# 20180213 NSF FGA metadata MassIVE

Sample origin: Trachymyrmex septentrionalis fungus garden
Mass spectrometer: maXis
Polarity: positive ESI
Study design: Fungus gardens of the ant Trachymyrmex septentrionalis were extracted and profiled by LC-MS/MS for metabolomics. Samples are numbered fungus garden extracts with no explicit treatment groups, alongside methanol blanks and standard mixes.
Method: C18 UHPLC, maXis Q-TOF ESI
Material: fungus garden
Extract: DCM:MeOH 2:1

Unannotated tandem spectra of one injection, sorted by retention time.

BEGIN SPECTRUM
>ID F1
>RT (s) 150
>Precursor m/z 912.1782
178.9454 6%
216.0421 4%
289.1703 6%
291.1569 100%
291.2099 10%
292.1673 6%
293.1430 13%
293.1770 27%
293.2772 6%
294.1604 6%
294.1908 4%
309.1778 8%
500.9504 5%
532.5623 6%
611.9528 7%
638.9790 5%
643.9835 14%
644.0236 25%
644.0751 6%
644.9599 5%
705.9796 6%
728.1687 5%
759.0934 5%
858.9590 6%
END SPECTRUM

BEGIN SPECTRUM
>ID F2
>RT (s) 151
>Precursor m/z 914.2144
174.8793 10%
242.7635 8%
289.1744 7%
291.0929 6%
291.1562 100%
291.2310 10%
292.1432 20%
292.1873 11%
293.1423 54%
293.1729 89%
293.2487 10%
293.3540 12%
294.1298 12%
294.1559 14%
294.1799 25%
295.1629 8%
325.2453 11%
413.0614 8%
484.4206 12%
513.0964 11%
536.6916 7%
543.1456 5%
570.9424 6%
584.0387 8%
623.0349 5%
643.9301 10%
644.0321 44%
644.9813 9%
645.0827 5%
752.1764 5%
769.0751 6%
840.8987 8%
859.1019 6%
866.3937 4%
END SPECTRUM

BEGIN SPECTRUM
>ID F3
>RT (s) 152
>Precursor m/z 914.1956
289.0741 7%
291.1550 68%
292.1476 10%
293.0029 5%
293.1762 100%
294.1772 33%
295.1964 6%
296.2031 5%
309.1268 7%
320.0339 5%
335.1945 5%
480.9917 5%
497.1461 7%
515.0862 6%
591.2125 4%
622.0063 5%
624.4973 4%
644.0028 60%
645.0031 8%
645.0490 10%
668.7195 5%
690.0087 4%
END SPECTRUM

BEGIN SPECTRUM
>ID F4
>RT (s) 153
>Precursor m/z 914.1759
201.0005 11%
236.0274 6%
244.9256 5%
255.0854 9%
272.0378 10%
279.0966 7%
291.0985 6%
291.1344 34%
291.1523 43%
291.1771 50%
291.2095 14%
293.0947 6%
293.1654 100%
294.1585 17%
294.2248 6%
301.0984 11%
309.1501 5%
323.0302 6%
422.0361 11%
516.7343 6%
586.7322 8%
602.0123 11%
622.0206 8%
622.0587 6%
622.9154 6%
643.9911 38%
644.0261 50%
645.0524 8%
645.9929 9%
711.9280 9%
735.8233 6%
744.9506 6%
793.5596 7%
841.2792 5%
844.6959 8%
914.1674 6%
END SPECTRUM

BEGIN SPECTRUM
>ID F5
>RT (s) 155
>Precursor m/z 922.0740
199.9667 7%
208.0185 6%
299.9600 6%
301.0661 100%
302.0554 15%
303.0690 21%
303.1530 7%
318.0906 7%
323.0497 7%
387.0536 6%
439.9684 5%
470.9281 5%
538.9471 6%
555.1666 5%
639.9471 5%
643.9860 5%
663.0144 7%
671.0568 5%
694.2973 6%
706.9720 6%
714.9025 4%
820.5251 5%
832.0815 5%
897.6382 8%
END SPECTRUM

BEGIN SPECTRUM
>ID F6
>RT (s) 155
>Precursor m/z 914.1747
247.0012 7%
262.9291 7%
290.1469 5%
291.1513 6%
293.1697 100%
294.1720 21%
301.0730 5%
436.0829 7%
552.9775 5%
601.2074 6%
643.9786 11%
644.0225 13%
645.0207 9%
649.0303 6%
710.0718 4%
736.1242 5%
799.0295 5%
END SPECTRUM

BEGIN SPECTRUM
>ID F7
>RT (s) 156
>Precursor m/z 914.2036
293.1805 100%
294.1632 12%
294.1844 13%
644.0106 7%
644.0603 8%
END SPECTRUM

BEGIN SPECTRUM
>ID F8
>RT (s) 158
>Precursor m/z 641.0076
242.8602 12%
291.9376 11%
319.0785 10%
353.1308 15%
370.1520 13%
377.3374 16%
430.9993 14%
443.2121 9%
468.9402 17%
473.0775 8%
474.0044 26%
479.0275 10%
486.1922 24%
518.0046 11%
519.9804 11%
528.8366 18%
537.8229 7%
539.9926 17%
564.6984 12%
566.7847 10%
581.9968 14%
601.8893 26%
602.0096 100%
602.1007 8%
603.0013 22%
622.9467 16%
631.5517 8%
END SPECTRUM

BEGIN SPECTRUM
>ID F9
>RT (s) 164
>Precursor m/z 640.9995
309.1387 6%
374.1643 7%
393.9665 6%
396.7776 4%
411.1688 7%
439.9757 5%
447.2062 4%
472.8717 7%
495.8437 6%
498.0088 5%
520.0178 4%
524.8196 6%
575.2750 5%
579.2062 4%
582.0361 6%
602.0250 100%
603.0248 12%
617.9505 5%
641.0010 13%
END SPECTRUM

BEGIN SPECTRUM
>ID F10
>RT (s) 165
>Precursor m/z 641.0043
164.0399 18%
205.0444 12%
220.0302 26%
283.0921 30%
288.0904 20%
296.2165 14%
313.0395 12%
341.0652 17%
357.2391 15%
393.0671 14%
393.9837 12%
455.9663 24%
459.2306 25%
475.9579 12%
482.7960 13%
487.1570 19%
493.0686 12%
511.0774 14%
520.0222 16%
540.0154 20%
540.0740 12%
582.0173 17%
585.2095 18%
599.0133 13%
601.8867 20%
602.0147 68%
602.0554 100%
602.1309 21%
603.0074 17%
603.0740 31%
603.8082 15%
603.9733 15%
604.0630 12%
619.9821 13%
631.9874 13%
END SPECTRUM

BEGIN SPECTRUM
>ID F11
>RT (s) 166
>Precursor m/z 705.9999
213.1183 13%
257.0693 5%
306.7556 10%
385.1230 14%
386.3062 6%
411.0163 14%
488.2964 5%
515.0115 18%
532.6984 5%
566.1605 7%
572.1478 12%
601.9566 9%
602.0093 21%
603.0002 10%
621.9886 8%
623.0411 8%
643.2853 19%
643.8997 9%
644.0090 100%
644.0486 80%
644.1377 12%
644.2174 16%
644.9832 17%
645.0289 34%
645.0611 19%
646.9954 8%
663.2288 14%
672.3831 9%
675.9745 6%
685.9483 12%
693.9312 7%
703.9365 14%
705.9901 46%
END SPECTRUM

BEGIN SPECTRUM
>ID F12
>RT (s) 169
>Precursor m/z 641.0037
191.9658 8%
213.1220 17%
290.9020 8%
313.0766 14%
358.9333 16%
371.0294 9%
379.1176 15%
385.1790 9%
455.9754 14%
456.0148 12%
476.0120 13%
490.9870 9%
494.1716 14%
517.9954 20%
540.0145 17%
543.1843 12%
547.1229 16%
573.2099 11%
582.9882 8%
601.9099 14%
601.9403 14%
602.0384 100%
602.9650 10%
603.0317 13%
603.0761 9%
604.0122 10%
617.9634 8%
618.1015 14%
640.9994 20%
END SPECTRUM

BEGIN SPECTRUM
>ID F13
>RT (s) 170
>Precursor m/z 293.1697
113.0035 20%
145.0477 24%
177.1224 11%
178.0837 10%
219.9348 12%
223.0255 10%
269.7718 5%
275.1084 19%
275.1565 100%
275.2048 18%
276.1660 41%
277.1739 13%
280.8254 9%
288.9285 5%
END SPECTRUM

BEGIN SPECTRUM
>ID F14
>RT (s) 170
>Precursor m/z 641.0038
127.0303 9%
213.1208 9%
250.0509 11%
290.9236 12%
302.1336 12%
317.9940 10%
336.9567 7%
358.0201 10%
419.2456 7%
420.7983 8%
429.1384 14%
432.9198 12%
439.1246 10%
456.0092 4%
461.9827 8%
473.9368 9%
478.0066 16%
488.9774 6%
507.1599 5%
540.0029 11%
542.0156 8%
553.9890 10%
561.9771 5%
577.9713 5%
594.4181 6%
602.0242 100%
603.0146 11%
637.9464 9%
638.0020 4%
END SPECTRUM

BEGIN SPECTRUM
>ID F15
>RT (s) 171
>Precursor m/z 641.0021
158.9655 7%
170.0990 9%
213.1030 6%
231.1012 8%
311.2195 6%
353.1656 7%
355.1217 8%
393.9531 5%
401.0670 8%
435.9637 8%
453.1371 10%
455.9755 7%
457.9878 8%
462.7622 10%
468.9487 9%
477.0660 6%
477.9843 10%
508.0937 6%
517.9955 7%
518.0187 8%
522.2095 6%
537.9961 6%
539.9987 5%
562.0190 6%
582.0110 9%
599.9482 5%
601.9686 39%
602.0324 100%
603.0373 21%
622.0312 15%
623.0416 7%
637.0364 9%
640.9946 17%
END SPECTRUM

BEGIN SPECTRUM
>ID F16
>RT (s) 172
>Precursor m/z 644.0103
211.9421 14%
240.8995 10%
274.9307 12%
290.9113 12%
307.9508 20%
318.0304 20%
331.9938 16%
337.9975 9%
341.2382 13%
398.0098 18%
448.7784 13%
474.0880 10%
476.0053 10%
482.2459 16%
484.2484 13%
522.0083 16%
530.8485 8%
534.1191 9%
538.0106 16%
541.0308 14%
582.0301 24%
586.1906 13%
597.9373 11%
599.9783 12%
601.9531 28%
602.0211 100%
602.1078 11%
603.0463 32%
603.9819 10%
604.0265 9%
608.2866 10%
622.0395 12%
639.9739 11%
640.9828 16%
641.5479 11%
644.0159 62%
END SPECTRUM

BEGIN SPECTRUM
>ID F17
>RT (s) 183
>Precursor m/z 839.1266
100.0790 12%
213.0804 6%
218.1126 100%
218.1501 8%
219.0938 4%
219.1204 13%
238.9339 4%
261.1064 4%
310.0968 6%
391.0340 4%
441.1091 6%
447.9564 5%
533.8568 7%
583.7676 5%
586.1476 5%
644.0319 12%
670.8986 5%
675.7072 5%
677.2704 4%
695.9324 4%
750.7455 4%
END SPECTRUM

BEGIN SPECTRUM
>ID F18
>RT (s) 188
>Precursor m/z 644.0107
207.9719 15%
229.1479 16%
230.0470 21%
274.9295 14%
287.9470 20%
289.0941 14%
295.0031 12%
300.9818 23%
311.9360 12%
331.9504 12%
340.1115 12%
351.9816 16%
370.0498 12%
393.9568 12%
400.0632 12%
403.0019 15%
444.8898 14%
447.8218 14%
451.1503 12%
455.9690 17%
520.9990 12%
537.9757 12%
538.0294 22%
541.9964 11%
562.1052 13%
582.0066 26%
598.9808 14%
599.9855 18%
601.8322 13%
602.0168 100%
602.9950 15%
603.0332 12%
620.9811 11%
637.9536 13%
641.0472 19%
644.0162 100%
END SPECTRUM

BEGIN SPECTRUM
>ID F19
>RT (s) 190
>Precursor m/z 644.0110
208.9223 12%
241.0758 9%
243.9346 12%
255.9719 14%
287.8687 9%
289.9749 8%
297.1750 10%
312.8322 8%
322.1210 11%
324.2000 9%
354.1710 10%
374.9712 12%
393.9729 9%
435.9325 9%
468.9961 10%
511.0522 9%
517.9847 10%
518.0575 10%
521.9940 12%
540.0070 22%
541.9791 9%
542.0452 9%
553.0356 9%
581.9978 11%
584.0252 10%
600.0109 8%
602.0206 100%
603.0111 9%
603.0506 11%
604.0242 11%
605.9999 12%
617.9449 8%
631.0029 8%
639.9586 14%
641.0024 15%
644.0148 55%
END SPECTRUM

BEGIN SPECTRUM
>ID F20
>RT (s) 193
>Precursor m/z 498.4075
100.1099 22%
139.0943 12%
182.1574 20%
209.1670 22%
210.1445 26%
210.1615 31%
223.0318 4%
226.1984 5%
227.1940 17%
228.1564 4%
228.1718 6%
233.0592 5%
308.2629 9%
326.2686 22%
326.2965 12%
335.2542 6%
336.2166 25%
337.2130 10%
341.1447 7%
394.0903 5%
421.1642 6%
426.1387 5%
435.3331 32%
436.3159 17%
453.3454 100%
454.2404 7%
454.2631 7%
454.3473 31%
454.3856 20%
455.0473 4%
455.3395 11%
END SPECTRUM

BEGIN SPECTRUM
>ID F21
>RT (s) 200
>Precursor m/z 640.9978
198.9805 6%
219.0018 6%
265.0047 8%
276.1061 7%
290.9212 8%
300.9910 6%
307.9845 7%
308.7471 10%
310.0033 5%
313.1040 8%
333.1234 8%
373.9590 9%
374.0883 9%
400.8102 6%
434.9642 6%
453.0811 11%
471.1282 10%
506.1506 6%
518.0184 8%
526.0026 6%
539.9648 7%
540.0043 6%
540.1309 6%
543.7406 6%
544.4595 8%
573.9973 8%
581.9965 9%
591.2044 6%
602.0185 100%
602.1072 10%
603.0020 19%
604.0210 7%
END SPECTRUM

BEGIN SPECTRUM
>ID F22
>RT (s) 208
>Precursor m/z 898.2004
218.1024 5%
277.1744 100%
278.1155 4%
278.1777 15%
279.1770 5%
643.9746 5%
644.0411 17%
END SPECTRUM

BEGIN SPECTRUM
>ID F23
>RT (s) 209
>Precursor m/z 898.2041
219.1258 5%
277.1766 100%
278.1440 16%
278.1817 17%
362.9905 6%
644.0215 17%
END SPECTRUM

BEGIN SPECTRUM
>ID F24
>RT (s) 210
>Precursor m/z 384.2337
133.0875 9%
156.0937 7%
156.1362 72%
178.1166 32%
183.1482 77%
184.1554 20%
185.1667 6%
194.8621 7%
203.1196 7%
205.1315 100%
230.1054 7%
266.1393 5%
271.1032 8%
271.1508 6%
280.1853 7%
291.8786 5%
293.2037 6%
293.9476 7%
298.1454 7%
328.1971 5%
333.0879 6%
339.1289 4%
359.0911 4%
360.0610 5%
END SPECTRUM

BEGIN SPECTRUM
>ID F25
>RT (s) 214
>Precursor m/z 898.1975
172.0258 13%
200.0283 10%
220.9253 7%
233.0767 4%
277.1782 100%
277.2275 7%
278.1799 19%
382.9320 7%
384.9424 7%
400.1587 5%
430.9786 10%
466.9811 7%
475.0478 7%
531.4698 11%
536.9529 8%
553.1259 6%
554.5681 9%
560.1504 5%
578.2941 5%
601.0386 8%
622.0175 7%
644.0256 14%
653.9857 11%
654.6755 11%
665.2664 5%
683.9297 6%
701.0627 6%
710.0959 7%
716.0070 5%
742.6563 10%
786.7882 5%
791.0992 11%
837.7181 7%
849.1061 6%
881.3311 7%
END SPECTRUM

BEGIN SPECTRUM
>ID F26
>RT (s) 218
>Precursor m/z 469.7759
133.0867 87%
144.0756 58%
156.0802 45%
175.1428 37%
177.1070 100%
187.9889 37%
204.1253 46%
213.1168 30%
221.1305 38%
223.1437 25%
225.0622 41%
239.1474 47%
262.1267 47%
270.9890 39%
276.9185 36%
285.1338 27%
394.9160 34%
396.1681 34%
401.2013 37%
435.2071 53%
437.2257 42%
END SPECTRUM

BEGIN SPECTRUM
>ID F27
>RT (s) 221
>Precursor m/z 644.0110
185.0965 9%
192.8479 13%
201.1008 9%
206.9698 21%
227.8970 13%
261.0757 17%
297.0585 13%
310.9880 10%
324.0610 9%
330.9216 9%
341.1030 7%
357.9788 8%
367.1410 12%
386.7552 11%
387.0828 13%
387.1381 11%
397.9691 10%
413.9765 13%
421.1558 11%
435.9922 9%
455.9865 14%
457.9403 10%
467.0885 8%
503.5506 10%
518.0024 18%
521.0284 11%
526.1982 9%
582.0325 8%
583.0276 11%
592.1193 7%
598.3939 8%
601.9637 11%
602.0316 100%
619.9753 15%
623.2830 12%
637.9780 9%
END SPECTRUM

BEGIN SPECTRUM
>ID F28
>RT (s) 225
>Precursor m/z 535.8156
124.0773 24%
131.0659 30%
133.0864 100%
144.0713 26%
151.0353 15%
175.1026 18%
177.1147 36%
201.0709 18%
204.0011 13%
207.0641 15%
221.1388 14%
239.1499 15%
275.1859 13%
284.1606 15%
293.1184 22%
309.1884 17%
310.1937 19%
315.1017 19%
320.1207 17%
347.1681 19%
360.9882 12%
385.2402 35%
451.0639 14%
485.3173 18%
501.0525 18%
527.2733 12%
533.2988 12%
END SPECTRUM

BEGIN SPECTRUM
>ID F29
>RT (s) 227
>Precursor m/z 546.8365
102.0685 16%
124.0818 13%
133.0895 100%
146.0916 23%
159.1202 11%
162.1104 10%
177.1051 17%
184.9485 11%
185.0921 14%
196.0916 17%
197.1047 15%
213.1085 12%
221.0021 15%
265.1675 11%
283.1762 9%
306.1847 8%
329.9224 11%
346.9976 10%
355.0788 13%
372.2506 12%
376.1443 10%
381.2329 9%
385.9458 16%
389.9533 11%
391.2072 13%
407.1363 12%
424.9890 11%
435.2276 8%
441.0929 13%
463.9008 9%
467.4922 12%
483.3055 11%
494.0481 15%
500.1194 8%
516.2291 11%
545.2684 12%
END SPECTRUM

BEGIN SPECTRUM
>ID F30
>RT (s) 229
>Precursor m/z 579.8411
115.0775 24%
133.0815 64%
159.9801 32%
166.0932 44%
175.0831 39%
175.1100 44%
177.1114 100%
188.1002 53%
210.1062 30%
221.1432 69%
223.1442 26%
228.0582 37%
244.1209 40%
254.1283 37%
278.7612 26%
285.1355 27%
302.0842 22%
310.9452 30%
328.2120 27%
386.2292 43%
408.8301 27%
452.2412 32%
481.2638 37%
482.9995 29%
483.9878 25%
517.9193 24%
520.3495 30%
529.1693 23%
569.3090 25%
571.3387 22%
576.7849 24%
END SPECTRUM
